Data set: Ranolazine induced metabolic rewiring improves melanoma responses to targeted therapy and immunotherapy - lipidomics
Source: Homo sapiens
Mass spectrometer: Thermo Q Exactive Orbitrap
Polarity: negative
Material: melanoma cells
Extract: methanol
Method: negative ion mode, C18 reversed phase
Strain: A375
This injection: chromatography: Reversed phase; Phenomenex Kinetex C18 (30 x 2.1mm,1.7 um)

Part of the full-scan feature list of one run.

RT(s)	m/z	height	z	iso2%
274	357.1197	2.6e4	-	-
275	379.1985	4.6e4	-	-
275	246.1067	2.2e4	-	-
275	345.1201	2.2e4	-	-
275	209.1182	2.0e4	-	-
275	229.1082	1.1e5	-	-
275	457.2090	4.2e4	-	-
275	537.4898	3.2e4	-	-
275	257.1398	1.4e5	-	-
275	166.9931	4.5e4	-	-
275	413.1825	4.4e4	-	-
275	425.3283	4.2e4	-	-
275	199.0610	3.9e4	-	-
275	164.0710	2.5e4	-	-
275	387.2396	2.4e4	-	-
275	182.0817	2.1e4	-	-
276	212.1291	3.1e4	-	-
276	131.0704	2.4e4	-	-
276	491.2513	3.9e4	-	-
276	512.2360	3.0e4	-	-
276	367.2860	3.0e4	-	-
276	375.1818	2.9e4	-	-
276	431.2658	2.3e4	-	-
276	214.1527	2.9e4	-	-
277	389.1826	9.9e4	-	-
277	373.1516	5.0e4	-	-
277	447.1352	3.7e4	-	-
277	421.2098	3.5e4	-	-
277	469.2445	2.6e4	-	-
277	413.2917	2.5e4	-	-
277	509.4219	2.5e4	-	-
277	339.2547	2.4e4	-	-
278	243.1240	1.3e5	-	-
278	217.1081	1.0e5	-	-
278	355.1772	7.0e4	-	-
278	215.1288	5.9e4	-	-
278	485.2399	4.2e4	-	-
278	531.2817	4.0e4	-	-
278	533.2979	3.8e4	-	-
278	329.1759	3.7e4	-	-
